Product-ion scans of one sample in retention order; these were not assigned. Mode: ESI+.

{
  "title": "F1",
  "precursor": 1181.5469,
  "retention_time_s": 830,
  "peaks": [[409.1757, 100], [410.1785, 22], [795.3612, 12], [796.3657, 6], [411.1818, 3]]
}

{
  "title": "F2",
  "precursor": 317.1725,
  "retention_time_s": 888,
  "peaks": [[317.1726, 100], [317.2084, 11], [316.3221, 5]]
}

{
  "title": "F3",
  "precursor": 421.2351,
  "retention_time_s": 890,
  "peaks": [[421.2349, 100], [267.1360, 21]]
}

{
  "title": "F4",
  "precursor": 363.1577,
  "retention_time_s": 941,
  "peaks": [[363.1575, 100], [90.9765, 3]]
}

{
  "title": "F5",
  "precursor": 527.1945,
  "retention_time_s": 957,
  "peaks": [[527.1932, 100], [471.1309, 33], [133.0862, 9], [89.0599, 8], [472.1334, 7]]
}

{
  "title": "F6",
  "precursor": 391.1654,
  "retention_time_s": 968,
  "peaks": [[391.1650, 100], [335.1026, 23], [336.1046, 4], [389.2683, 3], [279.0398, 3]]
}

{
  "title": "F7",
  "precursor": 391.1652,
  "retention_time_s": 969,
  "peaks": [[391.1654, 100], [335.1027, 27], [336.1051, 3], [389.2672, 2], [279.0408, 2]]
}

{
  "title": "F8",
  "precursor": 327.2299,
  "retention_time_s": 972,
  "peaks": [[327.2296, 100], [195.1384, 10], [255.1598, 7], [267.2308, 2]]
}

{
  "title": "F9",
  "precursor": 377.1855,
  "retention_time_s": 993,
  "peaks": [[377.1848, 100], [375.2497, 5]]
}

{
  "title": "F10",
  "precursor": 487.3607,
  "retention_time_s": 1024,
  "peaks": [[487.3615, 100], [487.3262, 23]]
}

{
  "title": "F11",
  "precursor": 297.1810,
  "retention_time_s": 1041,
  "peaks": [[297.1814, 100], [155.1434, 37], [95.0858, 32]]
}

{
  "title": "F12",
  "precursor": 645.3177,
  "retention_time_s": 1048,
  "peaks": [[645.3167, 100], [545.2276, 7], [573.2229, 6]]
}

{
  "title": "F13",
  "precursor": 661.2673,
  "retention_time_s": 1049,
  "peaks": [[661.2672, 100], [659.2869, 3]]
}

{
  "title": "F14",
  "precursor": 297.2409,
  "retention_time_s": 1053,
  "peaks": [[297.2413, 100], [109.1015, 2]]
}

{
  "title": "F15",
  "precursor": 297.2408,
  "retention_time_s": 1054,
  "peaks": [[297.2411, 100], [109.1025, 3]]
}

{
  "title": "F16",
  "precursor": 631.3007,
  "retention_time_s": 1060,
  "peaks": [[631.3008, 100], [559.2065, 7], [531.2116, 6], [561.2136, 4]]
}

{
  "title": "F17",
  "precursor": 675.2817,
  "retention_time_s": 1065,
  "peaks": [[675.2819, 100], [181.0263, 2], [409.1750, 1], [109.1016, 1], [83.0490, 1], [471.1324, 1]]
}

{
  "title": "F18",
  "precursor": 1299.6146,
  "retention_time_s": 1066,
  "peaks": [[661.3024, 100], [662.3059, 36], [455.1360, 28], [605.2398, 25], [663.3091, 8], [606.2435, 7], [456.1392, 5], [633.3085, 3]]
}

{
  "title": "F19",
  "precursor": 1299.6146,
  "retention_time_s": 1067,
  "peaks": [[661.3022, 100], [662.3051, 35], [455.1360, 25], [605.2401, 22], [663.3089, 8], [606.2438, 6], [456.1396, 5]]
}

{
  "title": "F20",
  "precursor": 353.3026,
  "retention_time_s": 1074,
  "peaks": [[353.3029, 100]]
}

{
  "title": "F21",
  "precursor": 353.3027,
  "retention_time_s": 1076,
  "peaks": [[353.3028, 100]]
}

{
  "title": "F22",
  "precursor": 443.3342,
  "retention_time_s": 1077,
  "peaks": [[443.3336, 100], [441.3545, 4]]
}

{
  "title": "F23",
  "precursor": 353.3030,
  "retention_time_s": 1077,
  "peaks": [[353.3028, 100], [351.2880, 3]]
}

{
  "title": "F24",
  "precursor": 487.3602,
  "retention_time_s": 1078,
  "peaks": [[487.3609, 100], [277.1415, 69], [459.2708, 13], [278.1448, 12], [443.2788, 5]]
}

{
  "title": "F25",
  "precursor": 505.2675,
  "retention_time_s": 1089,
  "peaks": [[136.0524, 100], [138.0494, 24], [124.1122, 20], [505.2665, 10], [218.1305, 6], [137.0554, 6], [74.0602, 5], [162.0685, 5], [123.1170, 5]]
}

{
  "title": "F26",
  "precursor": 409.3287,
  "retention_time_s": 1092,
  "peaks": [[409.3289, 100], [407.3490, 14], [407.3155, 5]]
}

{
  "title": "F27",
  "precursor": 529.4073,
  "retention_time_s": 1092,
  "peaks": [[529.4070, 100]]
}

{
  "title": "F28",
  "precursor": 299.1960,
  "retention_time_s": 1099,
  "peaks": [[299.1958, 100], [69.0700, 6], [272.2944, 5], [238.2255, 4]]
}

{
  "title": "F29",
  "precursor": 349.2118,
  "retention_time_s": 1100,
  "peaks": [[349.2121, 100], [309.2768, 7]]
}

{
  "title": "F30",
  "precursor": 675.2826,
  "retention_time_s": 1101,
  "peaks": [[675.2837, 100], [349.2125, 16], [673.3023, 4], [350.2163, 3], [109.1010, 1], [371.2544, 1]]
}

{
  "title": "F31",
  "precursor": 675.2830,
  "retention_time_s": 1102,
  "peaks": [[675.2825, 100], [349.2118, 20], [673.3035, 6], [350.2156, 4]]
}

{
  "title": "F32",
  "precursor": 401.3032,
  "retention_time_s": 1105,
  "peaks": [[401.3026, 100], [399.3078, 37]]
}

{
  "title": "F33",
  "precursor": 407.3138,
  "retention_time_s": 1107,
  "peaks": [[407.3132, 100], [405.3327, 23], [291.2298, 12], [405.2040, 9], [405.2982, 5]]
}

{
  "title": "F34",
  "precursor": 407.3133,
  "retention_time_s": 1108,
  "peaks": [[407.3131, 100], [405.3341, 11], [291.2280, 3], [405.2982, 3], [405.2047, 2]]
}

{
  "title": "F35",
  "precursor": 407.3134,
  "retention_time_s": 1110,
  "peaks": [[407.3134, 100], [405.3336, 11], [291.2303, 4], [405.2984, 2], [349.2115, 2]]
}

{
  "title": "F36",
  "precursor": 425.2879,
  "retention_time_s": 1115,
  "peaks": [[425.2877, 100], [301.1421, 12]]
}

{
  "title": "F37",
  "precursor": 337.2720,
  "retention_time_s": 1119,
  "peaks": [[337.2717, 100], [319.1956, 2]]
}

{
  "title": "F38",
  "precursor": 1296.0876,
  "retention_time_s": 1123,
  "peaks": [[659.2883, 100], [660.2919, 36], [977.9402, 25], [977.4388, 23], [978.4423, 15], [661.2952, 8], [978.9432, 7]]
}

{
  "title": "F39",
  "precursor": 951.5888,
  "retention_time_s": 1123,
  "peaks": [[637.3058, 100], [581.2433, 46], [337.0244, 35], [638.3094, 30], [147.1175, 16], [83.0493, 14], [297.2801, 14], [582.2465, 11], [163.0160, 7], [175.0161, 6], [227.0474, 6], [525.1808, 5], [393.0871, 5], [239.0473, 5], [639.3120, 5], [265.2533, 4], [141.0704, 4], [338.0285, 3], [151.0162, 3]]
}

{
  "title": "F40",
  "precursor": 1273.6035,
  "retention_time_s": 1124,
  "peaks": [[637.3064, 100], [337.0245, 63], [581.2437, 52], [638.3095, 46], [393.0872, 45], [525.1811, 44], [582.2470, 17], [469.1184, 16], [1273.6042, 15], [526.1844, 12], [639.3126, 10], [239.0476, 10], [338.0281, 7], [394.0906, 7], [147.1173, 6], [470.1222, 4], [295.1103, 4], [583.2501, 3]]
}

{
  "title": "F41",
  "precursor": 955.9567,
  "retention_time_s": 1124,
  "peaks": [[637.3060, 100], [337.0242, 46], [638.3097, 38], [581.2435, 34], [393.0871, 11], [147.1171, 11], [582.2469, 11], [83.0492, 9], [639.3126, 9], [239.0473, 7], [525.1807, 7], [338.0276, 6], [163.0158, 5], [469.1181, 5], [227.0473, 4], [175.0158, 4]]
}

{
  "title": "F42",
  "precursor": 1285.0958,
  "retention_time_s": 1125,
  "peaks": [[659.2872, 100], [637.3051, 72], [581.2427, 43], [660.2900, 36], [337.0240, 33], [525.1801, 31], [638.3087, 25], [393.0866, 24], [1273.6027, 17], [582.2460, 14], [1274.6053, 12], [469.1180, 10], [526.1833, 9], [661.2935, 8], [639.3111, 6], [239.0471, 5], [1275.6082, 5], [394.0904, 4], [338.0274, 4], [583.2476, 3], [147.1168, 3]]
}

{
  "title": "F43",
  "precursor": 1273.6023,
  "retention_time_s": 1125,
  "peaks": [[637.3060, 100], [337.0241, 64], [581.2433, 53], [638.3091, 47], [393.0869, 46], [525.1807, 45], [582.2468, 17], [469.1182, 17], [1273.6034, 15], [526.1841, 12], [239.0471, 10], [639.3120, 10], [338.0277, 8], [394.0901, 7], [147.1171, 7], [470.1215, 4], [295.1097, 4], [583.2495, 3]]
}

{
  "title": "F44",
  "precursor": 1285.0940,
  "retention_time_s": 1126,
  "peaks": [[659.2873, 100], [637.3056, 72], [581.2427, 43], [660.2907, 37], [337.0240, 35], [525.1803, 31], [638.3089, 28], [393.0866, 26], [1273.6033, 17], [582.2460, 14], [1274.6066, 12], [469.1178, 10], [526.1838, 10], [661.2934, 8], [639.3112, 7], [239.0472, 6], [394.0902, 5], [1275.6086, 5], [338.0275, 4], [147.1175, 4]]
}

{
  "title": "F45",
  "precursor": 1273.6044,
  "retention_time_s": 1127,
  "peaks": [[637.3059, 100], [337.0241, 55], [581.2431, 46], [393.0866, 40], [525.1804, 39], [638.3093, 38], [582.2466, 14], [469.1178, 14], [1273.6035, 13], [526.1841, 11], [239.0473, 9], [639.3124, 8], [338.0276, 7], [394.0902, 6], [147.1171, 6], [295.1098, 3], [470.1216, 3]]
}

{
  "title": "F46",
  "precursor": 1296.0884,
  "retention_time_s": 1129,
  "peaks": [[659.2879, 100], [660.2913, 36], [977.9392, 25], [977.4374, 21], [978.4409, 16], [661.2946, 7], [978.9423, 6]]
}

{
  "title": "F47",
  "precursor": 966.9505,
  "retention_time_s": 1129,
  "peaks": [[659.2878, 100], [637.3061, 82], [337.0238, 37], [660.2913, 36], [638.3094, 30], [581.2432, 29], [393.0860, 11], [661.2943, 9], [582.2466, 9], [83.0490, 8], [147.1174, 8], [639.3121, 7], [239.0474, 6], [643.2913, 6], [525.1797, 6], [163.0160, 4], [175.0157, 4], [227.0477, 4], [338.0282, 3], [469.1186, 3]]
}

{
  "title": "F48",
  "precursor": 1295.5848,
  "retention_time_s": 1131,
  "peaks": [[659.2877, 100], [660.2907, 36], [977.9382, 24], [977.4357, 21], [1295.5851, 15], [978.4398, 14], [661.2938, 8], [978.9407, 6], [659.7892, 4]]
}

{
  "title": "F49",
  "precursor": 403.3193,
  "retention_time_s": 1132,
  "peaks": [[403.3188, 100], [401.3068, 4], [401.2659, 3]]
}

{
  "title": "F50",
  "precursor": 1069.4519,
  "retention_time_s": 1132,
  "peaks": [[433.1552, 100], [659.2894, 36], [434.1583, 23], [660.2909, 20], [226.9525, 4]]
}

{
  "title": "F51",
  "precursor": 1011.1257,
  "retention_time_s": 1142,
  "peaks": [[681.4127, 100], [682.4160, 45], [683.4186, 11], [681.9142, 7]]
}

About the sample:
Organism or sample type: Pseudo-nitzschia multistriata
Acquired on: Bruker Daltonics maXis series
Material: cell pellet endo-metabolites
Medium: artificial sea water
Study: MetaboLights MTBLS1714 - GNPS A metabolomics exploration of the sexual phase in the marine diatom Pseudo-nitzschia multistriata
